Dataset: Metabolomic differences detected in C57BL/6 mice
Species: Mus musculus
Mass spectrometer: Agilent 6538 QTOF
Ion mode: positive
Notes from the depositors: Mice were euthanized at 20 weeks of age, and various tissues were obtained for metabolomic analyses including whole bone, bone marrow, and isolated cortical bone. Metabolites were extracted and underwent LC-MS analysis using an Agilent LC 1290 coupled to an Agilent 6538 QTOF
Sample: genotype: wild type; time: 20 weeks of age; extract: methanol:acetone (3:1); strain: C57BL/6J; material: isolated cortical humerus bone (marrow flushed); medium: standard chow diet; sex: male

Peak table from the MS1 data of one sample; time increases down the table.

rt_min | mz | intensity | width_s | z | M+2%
14.53 | 205.905 | 1.9e3 | 125 | - | -
14.53 | 319.219 | 1.2e3 | 11 | - | -
14.56 | 141.957 | 2.4e3 | 14 | - | -
14.58 | 161.977 | 1.5e3 | 29 | - | -
14.60 | 128.960 | 1.2e3 | 20 | - | -
14.60 | 305.148 | 1.2e3 | 14 | - | -
14.60 | 591.156 | 1.1e3 | 12 | - | -
14.67 | 143.995 | 1.9e3 | 26 | - | -
14.67 | 102.951 | 1.6e3 | 63 | - | -
14.67 | 215.119 | 1.5e3 | 8 | - | -
14.69 | 138.097 | 7.0e3 | 26 | - | -
14.69 | 108.961 | 1.9e3 | 10 | - | -
14.71 | 289.119 | 1.2e3 | 26 | - | -
14.74 | 285.271 | 2.0e3 | 23 | - | -
14.74 | 231.900 | 1.5e3 | 12 | - | -
14.76 | 162.123 | 1.6e3 | 29 | - | -
14.76 | 117.931 | 1.3e3 | 15 | - | -
14.76 | 598.663 | 1.1e3 | 8 | - | -
14.78 | 239.234 | 1.2e3 | 10 | - | -
14.81 | 141.953 | 2.2e3 | 40 | - | -
14.81 | 114.951 | 2.1e3 | 11 | - | -
14.81 | 293.202 | 1.1e3 | 25 | - | -
14.85 | 126.965 | 1.6e3 | 14 | - | -
14.85 | 324.886 | 1.4e3 | 27 | - | -
14.85 | 425.210 | 1.1e3 | 72 | - | -
14.87 | 99.998 | 1.3e3 | 26 | - | -
14.90 | 111.940 | 1.4e3 | 7 | - | -
14.90 | 218.910 | 1.1e3 | 12 | - | -
14.92 | 110.945 | 1.4e3 | 8 | - | -
14.92 | 134.940 | 1.2e3 | 14 | - | -
14.94 | 137.106 | 2.8e3 | 31 | - | -
14.94 | 239.234 | 1.6e3 | 8 | - | -
14.94 | 148.906 | 1.1e3 | 57 | - | -
14.96 | 137.962 | 2.3e3 | 45 | - | -
14.96 | 204.884 | 1.6e3 | 5 | - | -
14.96 | 166.128 | 1.2e3 | 30 | - | -
14.99 | 161.981 | 1.1e3 | 14 | - | -
15.01 | 250.174 | 1.9e3 | 12 | - | -
15.03 | 152.115 | 1.7e3 | 34 | - | -
15.03 | 111.943 | 1.4e3 | 19 | - | -
15.08 | 285.276 | 2.0e3 | 22 | - | -
15.08 | 158.972 | 1.8e3 | 46 | - | -
15.10 | 150.123 | 2.3e3 | 56 | - | -
15.10 | 267.119 | 1.2e3 | 25 | - | -
15.12 | 212.135 | 1.3e3 | 4 | - | -
15.12 | 276.881 | 1.2e3 | 15 | - | -
15.17 | 126.124 | 2.4e3 | 15 | - | -
15.19 | 124.959 | 2.3e3 | 10 | - | -
15.21 | 217.103 | 3.5e3 | 12 | - | -
15.21 | 110.067 | 1.2e3 | 27 | - | -
15.24 | 126.965 | 1.6e3 | 14 | - | -
15.24 | 267.266 | 1.0e3 | 22 | - | -
15.26 | 130.998 | 1.8e3 | 76 | - | -
15.26 | 128.948 | 1.2e3 | 22 | - | -
15.28 | 288.918 | 1.5e3 | 38 | - | -
15.33 | 111.940 | 1.6e3 | 64 | - | -
15.33 | 160.176 | 1.5e3 | 8 | - | -
15.35 | 120.964 | 2.5e3 | 25 | - | -
15.35 | 305.154 | 1.5e3 | 41 | - | -
15.35 | 256.902 | 1.4e3 | 38 | - | -
15.35 | 212.140 | 1.3e3 | 11 | - | -
15.37 | 1221.977 | 1.5e3 | 57 | - | -
15.40 | 138.101 | 6.3e3 | 11 | - | -
15.42 | 147.028 | 2.2e3 | 8 | - | -
15.42 | 161.977 | 1.7e3 | 29 | - | -
15.42 | 1243.957 | 1.4e3 | 91 | - | -
15.44 | 218.915 | 1.0e3 | 14 | - | -
15.46 | 285.271 | 1.6e3 | 15 | - | -
15.46 | 102.127 | 1.5e3 | 14 | - | -
15.46 | 195.904 | 1.1e3 | 29 | - | -
15.49 | 152.115 | 1.8e3 | 5 | - | -
15.51 | 114.955 | 1.7e3 | 12 | - | -
15.53 | 245.095 | 1.5e3 | 119 | - | -
15.53 | 267.119 | 1.2e3 | 10 | - | -
15.55 | 239.234 | 1.3e3 | 14 | - | -
15.55 | 102.053 | 1.3e3 | 29 | - | -
15.55 | 139.104 | 1.0e3 | 31 | - | -
15.58 | 102.951 | 1.5e3 | 33 | - | -
15.60 | 285.276 | 2.1e3 | 50 | - | -
15.60 | 162.916 | 1.3e3 | 8 | - | -
15.60 | 102.937 | 1.3e3 | 20 | - | -
15.65 | 259.108 | 1.1e3 | 20 | - | -
15.65 | 288.912 | 1.0e3 | 18 | - | -
15.67 | 123.962 | 2.0e3 | 23 | - | -
15.67 | 176.926 | 1.3e3 | 33 | - | -
15.67 | 290.938 | 1.2e3 | 23 | - | -
15.69 | 300.910 | 1.3e3 | 59 | - | -
15.74 | 138.097 | 7.1e3 | 41 | - | -
15.76 | 137.958 | 2.2e3 | 22 | - | -
15.76 | 267.113 | 1.1e3 | 20 | - | -
15.78 | 285.271 | 2.5e3 | 10 | - | -
15.87 | 297.164 | 1.6e3 | 33 | - | -
15.87 | 130.998 | 1.5e3 | 10 | - | -
15.90 | 193.991 | 1.3e3 | 18 | - | -
15.90 | 221.874 | 1.0e3 | 20 | - | -
15.92 | 120.964 | 3.0e3 | 25 | - | -
15.92 | 224.909 | 1.5e3 | 11 | - | -
15.92 | 134.940 | 1.4e3 | 10 | - | -
15.92 | 288.912 | 1.1e3 | 10 | - | -
15.92 | 178.024 | 1.1e3 | 22 | - | -
